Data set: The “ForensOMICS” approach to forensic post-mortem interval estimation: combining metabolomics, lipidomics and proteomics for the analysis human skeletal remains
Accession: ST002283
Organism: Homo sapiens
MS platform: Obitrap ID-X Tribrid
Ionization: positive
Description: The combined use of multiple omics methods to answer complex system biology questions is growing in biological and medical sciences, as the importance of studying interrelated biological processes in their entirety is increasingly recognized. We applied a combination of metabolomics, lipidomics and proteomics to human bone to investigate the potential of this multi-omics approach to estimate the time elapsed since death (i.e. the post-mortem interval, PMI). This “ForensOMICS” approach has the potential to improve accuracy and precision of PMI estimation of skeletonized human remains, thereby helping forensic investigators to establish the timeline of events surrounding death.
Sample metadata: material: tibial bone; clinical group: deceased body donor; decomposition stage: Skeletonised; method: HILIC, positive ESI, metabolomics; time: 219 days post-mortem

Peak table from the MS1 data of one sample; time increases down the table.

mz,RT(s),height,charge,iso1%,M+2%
800.5581,356,1.3e5,-,-,-
964.7113,356,1.1e5,-,-,-
401.7627,356,1.0e5,-,-,-
863.5347,356,9.4e4,-,-,-
181.0965,356,8.4e4,-,-,-
642.1100,356,6.6e4,-,-,-
844.5845,356,6.6e4,-,-,-
187.1182,356,6.5e4,-,-,-
408.3678,356,6.4e4,-,-,-
489.8157,356,6.0e4,-,-,-
745.5848,356,5.6e4,-,-,-
705.5121,356,5.4e4,-,-,-
580.9288,356,5.0e4,-,-,-
602.9427,356,4.9e4,-,-,-
196.1437,356,4.8e4,-,-,-
460.3108,356,4.4e4,-,-,-
631.4477,356,4.3e4,-,-,-
716.4352,356,4.3e4,-,-,-
658.4752,356,4.3e4,-,-,-
626.3961,356,4.3e4,-,-,-
474.2897,356,4.0e4,-,-,-
600.4305,356,4.0e4,-,-,-
695.5083,356,4.0e4,-,-,-
597.5115,356,4.0e4,-,-,-
414.3206,356,3.8e4,-,-,-
661.4859,356,3.8e4,-,-,-
149.0704,356,3.7e4,-,-,-
543.3386,356,3.7e4,-,-,-
369.1766,357,4.2e4,-,-,-
835.5839,359,3.1e5,2,82,-
876.6594,359,1.7e5,1,56,-
832.6335,359,1.4e5,-,-,-
721.5050,359,1.4e5,-,-,-
549.0607,359,1.4e5,-,-,-
173.4596,359,1.2e5,-,-,-
483.8774,359,1.2e5,-,-,-
570.4559,359,1.1e5,-,-,-
616.9581,359,1.1e5,-,-,-
597.7497,359,9.8e4,3,90,-
690.9948,359,9.5e4,-,-,-
609.3856,359,8.4e4,-,-,-
885.5479,359,8.0e4,-,-,-
469.8615,359,6.9e4,-,-,-
665.7949,359,6.6e4,3,140,-
627.1001,359,6.4e4,3,87,-
637.1127,359,6.0e4,-,-,-
779.0469,359,6.0e4,-,-,-
420.4040,359,5.4e4,-,-,-
385.3784,359,5.4e4,-,-,-
842.5249,359,5.3e4,-,-,-
578.3685,359,4.7e4,-,-,-
717.5210,359,4.6e4,2,105,-
613.0935,359,4.6e4,-,-,-
669.7532,359,4.2e4,-,-,-
492.3762,359,4.1e4,-,-,-
556.4041,359,3.8e4,-,-,-
386.2032,359,3.8e4,-,-,-
857.5966,359,1.8e5,-,-,-
800.0569,359,1.5e5,-,-,-
879.6098,359,1.4e5,-,-,-
477.3089,359,1.3e5,-,-,-
349.1826,359,7.4e4,-,-,-
393.2092,359,6.5e4,-,-,-
372.2589,359,6.3e4,-,-,-
713.0084,359,5.8e4,-,-,-
583.7428,359,5.1e4,-,-,-
481.2607,359,4.2e4,-,-,-
641.5375,359,4.0e4,-,-,-
655.4125,359,3.9e4,-,-,-
176.1024,359,3.8e4,-,-,-
629.4694,360,5.9e4,-,-,-
519.0413,360,4.9e4,-,-,-
154.0970,361,5.2e4,-,-,-
131.1174,362,6.4e4,-,-,-
149.0816,363,4.5e4,-,-,-
171.1122,364,6.2e4,-,-,-
272.1232,364,4.3e4,-,-,-
641.7755,364,4.0e4,3,102,-
401.7631,364,3.8e4,-,-,-
173.4604,364,2.8e5,-,-,-
578.0770,364,2.3e5,-,-,-
793.0613,364,1.3e5,-,-,-
666.4675,364,7.6e4,-,-,-
173.1391,364,5.2e4,-,-,-
524.0025,364,4.9e4,-,-,-
568.0284,364,4.8e4,-,-,-
231.1696,364,4.4e4,-,-,-
910.1215,364,4.4e4,-,-,-
688.9341,364,3.9e4,-,-,-
564.0702,365,5.9e4,-,-,-
126.0545,366,3.0e5,-,-,-
428.7976,366,4.1e4,-,-,-
239.1019,367,5.0e4,-,-,-
186.2209,367,4.3e4,-,-,-
197.1028,367,4.1e4,-,-,-
295.2258,367,3.9e4,-,-,-
280.1758,369,4.8e4,-,-,-
263.0953,370,7.3e4,-,-,-
131.0941,370,4.7e4,-,-,-
749.5377,370,4.0e4,-,-,-
585.4431,370,3.8e4,-,-,-
256.1285,371,8.0e4,-,-,-
278.1103,371,6.5e4,-,-,-
622.7721,371,4.8e4,-,-,-
196.0687,371,4.3e4,-,-,-
227.1496,372,2.0e5,-,-,-
524.0030,372,3.7e4,-,-,-
149.1279,373,2.2e5,-,-,-
167.0922,373,1.0e5,-,-,-
553.3540,373,3.8e4,-,-,-
687.9320,373,2.7e5,-,-,-
821.5681,373,1.7e5,-,-,-
467.3002,373,1.5e5,-,-,-
880.1114,373,1.4e5,-,-,-
511.3260,373,1.4e5,-,-,-
568.3986,373,1.4e5,-,-,-
778.5450,373,1.3e5,-,-,-
445.2873,373,1.3e5,-,-,-
489.3133,373,1.2e5,-,-,-
168.1125,373,1.2e5,-,-,-
749.0362,373,1.1e5,-,-,-
305.1563,373,1.0e5,-,-,-
612.5029,373,9.4e4,-,-,-
598.4186,373,8.6e4,-,-,-
612.7590,373,8.4e4,-,-,-
888.1081,373,8.2e4,-,-,-
469.8617,373,8.1e4,-,-,-
480.4248,373,8.1e4,-,-,-
923.6360,373,7.9e4,-,-,-
437.2351,373,7.6e4,-,-,-
880.6129,373,7.1e4,-,-,-
519.3757,373,6.7e4,-,-,-
967.6622,373,6.1e4,2,90,-
466.4092,373,5.9e4,-,-,-
274.2732,373,5.3e4,-,-,-
651.4826,373,4.8e4,2,79,-
656.7854,373,4.6e4,-,-,-
254.1126,373,4.6e4,-,-,-
673.9977,373,4.6e4,-,-,-
130.1016,373,4.6e4,-,-,-
741.4654,373,4.4e4,-,-,-
271.1393,373,4.2e4,-,-,-
481.2609,373,4.1e4,-,-,-
510.4350,373,4.1e4,-,-,-
929.5734,373,4.0e4,-,-,-
602.9425,373,3.9e4,-,-,-
198.1271,373,3.9e4,-,-,-
683.4986,373,3.8e4,-,-,-
732.9616,373,3.8e4,-,-,-
377.3259,373,3.8e4,-,-,-
380.3366,373,3.7e4,-,-,-
608.3836,374,2.6e5,-,-,-
533.3391,374,1.5e5,-,-,-
646.9684,374,6.4e4,-,-,-
392.7482,374,4.1e4,-,-,-
666.9219,374,3.8e4,-,-,-
479.3083,375,1.9e5,-,-,-
180.1125,375,6.3e4,-,-,-
519.0412,375,5.8e4,-,-,-
539.7164,375,5.3e4,-,-,-
509.3273,375,5.2e4,-,-,-
289.2364,375,4.3e4,-,-,-
637.1129,376,4.4e4,-,-,-
204.1223,377,2.5e5,-,-,-
731.9583,377,2.2e5,-,-,-
577.3651,377,2.2e5,2,61,-
753.9710,377,2.2e5,2,56,-
173.4624,377,2.1e5,-,-,-
652.4097,377,2.0e5,-,-,-
864.0360,377,1.1e5,-,-,-
494.3181,377,1.1e5,-,-,-
565.3595,377,1.0e5,-,-,-
401.2613,377,1.0e5,2,55,-
533.8408,377,8.9e4,-,-,-
622.3943,377,8.6e4,-,-,-
538.6780,377,8.0e4,-,-,-
784.4877,377,7.1e4,-,-,-
600.3812,377,6.4e4,-,-,-
828.5139,377,6.2e4,-,-,-
537.5335,377,5.7e4,-,-,-
158.1170,377,5.7e4,-,-,-
690.9946,377,5.4e4,-,-,-
717.5207,377,5.3e4,-,-,-
608.0963,377,5.1e4,-,-,-
644.4567,377,5.0e4,-,-,-
226.1541,377,4.7e4,-,-,-
464.9673,377,4.6e4,-,-,-
254.1853,377,4.2e4,-,-,-
277.1902,377,4.0e4,-,-,-
155.0534,378,2.9e5,-,-,-
578.7454,378,5.4e4,-,-,-
370.7354,378,4.3e4,-,-,-
165.1016,379,8.4e4,-,-,-
115.0861,380,1.7e5,-,-,-
508.9926,380,1.5e5,-,-,-
907.5613,380,8.9e4,-,-,-
422.3834,380,5.2e4,-,-,-
713.0075,380,4.5e4,-,-,-
866.5981,380,4.3e4,-,-,-
821.0126,380,4.2e4,-,-,-
125.0703,380,1.8e5,-,-,-
173.4592,380,1.5e5,-,-,-
735.0211,380,3.8e4,-,-,-
493.9836,381,2.8e5,-,-,-
140.0813,381,2.7e5,-,-,-
753.4694,381,2.7e5,-,-,-
599.3781,381,2.6e5,-,-,-
508.6587,381,2.6e5,-,-,-
129.1017,381,2.4e5,-,-,-
555.3518,381,2.0e5,-,-,-
696.4356,381,1.9e5,-,-,-
611.3861,381,1.9e5,-,-,-
822.0695,381,1.5e5,-,-,-
433.2829,381,1.4e5,-,-,-
567.6942,381,1.3e5,-,-,-
192.1376,381,1.3e5,-,-,-
858.5996,381,1.3e5,-,-,-
666.4205,381,1.2e5,-,-,-
423.2744,381,1.1e5,-,-,-
371.2272,381,1.0e5,-,-,-
139.1225,381,1.0e5,-,-,-
445.7890,381,1.0e5,-,-,-
511.8277,381,1.0e5,-,-,-
102.1273,381,9.7e4,-,-,-
479.6425,381,9.1e4,-,-,-
578.3679,381,6.8e4,-,-,-
582.7039,381,6.5e4,-,-,-
627.1001,381,6.2e4,-,-,-
392.7484,381,6.0e4,-,-,-
568.0284,381,6.0e4,-,-,-
930.0747,381,5.9e4,-,-,-
543.3387,381,5.7e4,-,-,-
705.5122,381,5.6e4,-,-,-
607.4563,381,5.1e4,-,-,-
583.7426,381,5.0e4,-,-,-
116.1065,381,4.6e4,-,-,-
195.1121,381,4.6e4,-,-,-
217.1047,381,4.1e4,-,-,-
658.5084,381,4.0e4,-,-,-
862.6695,381,3.9e4,-,-,-
392.3731,381,3.9e4,-,-,-
673.9966,381,3.8e4,-,-,-
525.2867,381,3.8e4,-,-,-
553.0190,383,1.2e5,-,-,-
842.0230,383,1.1e5,-,-,-
172.1326,383,4.5e4,-,-,-
412.2182,383,4.5e4,-,-,-
519.0410,383,3.7e4,-,-,-
582.0353,384,2.1e5,-,-,-
464.2984,384,1.1e5,-,-,-
428.7975,384,7.2e4,-,-,-
673.4953,384,6.7e4,-,-,-
553.3533,384,5.9e4,-,-,-
908.5602,384,4.7e4,-,-,-
534.3424,384,4.6e4,-,-,-
481.2607,384,4.0e4,-,-,-
510.8251,384,3.9e4,-,-,-
663.4525,384,3.8e4,-,-,-
134.1170,385,5.6e4,-,-,-
130.1616,385,5.6e4,-,-,-
160.1075,385,3.9e4,-,-,-
182.1281,385,6.3e4,-,-,-
138.0656,385,6.2e4,-,-,-
197.1277,385,3.8e4,-,-,-
135.0660,387,2.1e5,-,-,-
199.1183,387,5.2e4,-,-,-
170.0917,388,6.8e4,-,-,-
524.0027,388,4.3e4,-,-,-
525.0417,388,3.9e4,-,-,-
186.1230,388,3.8e4,-,-,-
181.0964,389,7.7e4,-,-,-
152.0561,390,8.0e4,-,-,-
864.5356,390,5.3e4,-,-,-
137.0816,391,1.4e5,-,-,-
640.7370,391,9.7e4,-,-,-
169.1077,391,8.6e4,-,-,-
837.0878,391,5.0e4,-,-,-
569.0675,391,4.5e4,-,-,-
665.7946,391,3.8e4,-,-,-
134.0707,391,3.0e5,1,8,-
493.2283,391,1.7e5,1,27,-
798.4986,392,8.1e4,-,-,-
173.1027,392,4.8e4,-,-,-
655.4125,392,8.6e4,-,-,-
629.4696,392,4.2e4,-,-,-
556.3550,392,3.8e4,-,-,-
208.1073,393,4.4e4,-,-,-
612.4252,394,3.7e4,-,-,-
173.4614,394,1.6e5,-,-,-
171.1234,394,8.7e4,-,-,-
493.6491,395,3.2e5,-,-,-
552.3502,395,3.2e5,-,-,-
538.0095,395,3.1e5,-,-,-
775.4825,395,3.0e5,2,68,-
596.3762,395,2.7e5,-,-,-
709.9452,395,2.3e5,2,56,-
621.8928,395,2.0e5,-,-,-
277.1173,395,2.0e5,-,-,-
625.7270,395,1.7e5,-,-,-
597.0450,395,1.2e5,-,-,-
555.8536,395,1.2e5,-,-,-
655.0778,395,1.2e5,-,-,-
863.5344,395,1.2e5,2,91,-
644.4074,395,1.1e5,-,-,-
229.1538,395,1.1e5,-,-,-
885.5475,395,1.1e5,2,63,-
205.1076,395,6.4e4,-,-,-
709.5136,395,5.9e4,-,-,-
670.4220,395,5.7e4,-,-,-
666.4669,395,5.0e4,-,-,-
607.4561,395,4.9e4,-,-,-
688.9348,395,4.9e4,-,-,-
437.2348,395,4.7e4,-,-,-
967.6623,395,4.5e4,-,-,-
699.4382,395,4.5e4,-,-,-
696.0095,395,4.1e4,-,-,-
125.1068,395,3.8e4,-,-,-
640.4022,395,1.1e5,-,-,-
646.9684,395,4.0e4,-,-,-
819.5085,396,1.7e5,2,93,-
611.0516,396,1.5e5,1,28,-
841.5213,396,1.3e5,-,-,-
464.6328,396,8.4e4,3,44,-
156.0761,396,6.6e4,-,-,-
929.5740,396,5.5e4,2,127,-
684.7634,396,4.9e4,-,-,-
154.0969,396,4.8e4,-,-,-
739.5341,396,4.3e4,-,-,-
567.0255,397,2.6e5,-,-,-
611.7204,397,8.4e4,-,-,-
886.5507,397,4.5e4,-,-,-
673.9961,397,3.8e4,-,-,-
185.1390,398,7.8e4,-,-,-
134.1170,399,4.8e4,-,-,-
143.1173,399,7.9e4,-,-,-
130.0969,399,7.2e4,-,-,-
597.3800,399,6.6e4,-,-,-
713.0079,399,4.3e4,-,-,-
309.2374,400,1.4e5,-,-,-
537.6749,401,3.0e5,-,-,-
581.7009,401,2.4e5,-,-,-
567.3600,401,2.4e5,-,-,-
643.9060,401,2.3e5,-,-,-
478.9737,401,2.1e5,-,-,-
238.0789,401,2.0e5,-,-,-
552.6847,401,2.0e5,-,-,-
797.4954,401,2.0e5,2,94,-
596.7109,401,1.7e5,-,-,-
173.4590,401,1.6e5,-,-,-
626.0614,401,1.5e5,-,-,-
538.3436,401,1.4e5,-,-,-
599.8798,401,1.4e5,-,-,-
216.0971,401,1.2e5,-,-,-
651.4539,401,1.2e5,-,-,-
140.0812,401,1.1e5,-,-,-
621.7684,401,1.1e5,-,-,-
682.9970,401,1.0e5,-,-,-
199.0706,401,1.0e5,-,-,-
314.1811,401,9.8e4,-,-,-
842.5244,401,8.0e4,-,-,-
669.7531,401,7.8e4,3,87,-
423.7761,401,5.7e4,-,-,-
170.1169,401,5.5e4,-,-,-
946.1508,401,5.1e4,-,-,-
578.7454,401,5.0e4,-,-,-
420.4041,401,4.9e4,-,-,-
469.8616,401,4.9e4,-,-,-
157.0966,401,4.7e4,-,-,-
789.6109,401,4.5e4,-,-,-
183.1121,401,4.2e4,-,-,-
298.1851,401,4.1e4,-,-,-
392.3732,401,3.9e4,-,-,-
592.7522,401,1.9e5,-,-,-
908.0624,401,7.6e4,-,-,-
467.8019,401,7.4e4,-,-,-
641.0709,401,6.7e4,-,-,-
828.5140,401,6.4e4,-,-,-
655.7465,401,6.0e4,-,-,-
349.1826,401,5.1e4,-,-,-
379.2484,401,5.1e4,-,-,-
585.4425,401,4.7e4,-,-,-
580.9298,401,4.6e4,-,-,-
684.4281,401,4.5e4,-,-,-
627.1003,401,4.2e4,-,-,-
165.0652,401,4.0e4,-,-,-
346.2764,401,3.7e4,-,-,-
626.3955,402,8.8e4,-,-,-
168.1125,402,8.1e4,-,-,-
612.4252,402,6.2e4,-,-,-
132.1014,403,6.0e4,-,-,-
139.0973,403,1.0e5,-,-,-
901.6222,404,1.1e5,-,-,-
127.0973,404,6.4e4,-,-,-
651.1190,404,5.6e4,-,-,-
600.3814,404,5.5e4,-,-,-
181.0965,404,5.4e4,-,-,-
651.9848,404,5.4e4,-,-,-
430.2638,404,5.0e4,-,-,-
563.4292,404,4.9e4,-,-,-
199.1071,404,4.5e4,-,-,-
